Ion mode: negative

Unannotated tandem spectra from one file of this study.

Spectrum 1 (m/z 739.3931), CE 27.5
strong (>30%): 679.3710 517.3179
medium (5-30%): 59.0126 680.3741 71.0127 455.3178 101.0233 518.3203 89.0233 535.3282
weak (<5%): 113.0236 405.2827 469.2975 473.3290 85.0283 119.0339 125.0237 203.1294

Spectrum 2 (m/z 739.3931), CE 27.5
strong (>30%): 517.3179 59.0126 679.3719
medium (5-30%): 71.0127 518.3215 101.0235 89.0234 723.3595 680.3736 85.0284 113.0235 499.3087 96.9591 177.0189 61.9872 739.3986 469.2951 535.3267

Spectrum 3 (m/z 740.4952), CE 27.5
strong (>30%): 61.9872
weak (<5%): 680.5057

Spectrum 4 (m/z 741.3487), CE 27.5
strong (>30%): 209.1181 741.3497
medium (5-30%): 227.1290 445.2096 210.1222 253.0928
weak (<5%): 235.0821 637.3235 153.0187 673.3456 59.0125 71.0127 125.0237 450.0811

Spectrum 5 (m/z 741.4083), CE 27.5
strong (>30%): 519.3333 59.0126 89.0233 71.0127 179.0556
medium (5-30%): 119.0341 101.0234 113.0235 520.3362 161.0449 143.0343 85.0284 455.3154
weak (<5%): 131.0342 72.9919 87.0077 95.0128 681.3873

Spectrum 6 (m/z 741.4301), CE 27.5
strong (>30%): 397.1359 283.2648
medium (5-30%): 415.1464 59.0127 78.9579 71.0127 89.0234 101.0233 741.4398 152.9955 235.0823 398.1396 125.0235 113.0235 681.4076 119.0339
weak (<5%): 85.0285 284.2688

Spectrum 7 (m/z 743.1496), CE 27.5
strong (>30%): 520.3372 465.0470 519.3336
medium (5-30%): 521.3400 59.0126 579.0787 151.0032 375.0519 178.9982 421.0572 403.0463 61.9872 502.3272 393.0618 241.0508 611.1077 597.0892 419.0426

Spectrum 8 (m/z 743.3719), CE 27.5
strong (>30%): 88.9870
medium (5-30%): 60.9919 89.0233
weak (<5%): 88.0030

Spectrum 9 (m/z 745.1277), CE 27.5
strong (>30%): 465.0471 151.0031 178.9982 421.0573
medium (5-30%): 627.1005 375.0515 565.0637 583.0735 393.0626 403.0465 241.0507 745.1270 239.0352 107.0130 466.0505 419.0414 267.0302 401.0309

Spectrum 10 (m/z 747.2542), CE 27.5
strong (>30%): 59.0126 614.2031 747.2539
medium (5-30%): 615.2054 526.1506 512.1337 646.1930
weak (<5%): 687.2325 527.1552 473.1825 455.1735 601.1971 513.1362 569.1658 496.1400

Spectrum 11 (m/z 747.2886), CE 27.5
strong (>30%): 59.0126 89.0233 71.0127 101.0235 150.0316 165.0552 119.0341 371.1508 113.0235 195.0660
medium (5-30%): 179.0557 341.1038 519.2027 149.0239 85.0284 356.1273 143.0344 747.2904

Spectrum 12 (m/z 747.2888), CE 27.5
strong (>30%): 59.0127 89.0234 71.0127 150.0317 101.0235 119.0342 165.0553 113.0236 371.1509
medium (5-30%): 195.0660 179.0558 149.0239 341.1034 519.2039 85.0285 747.2904 356.1270 143.0345
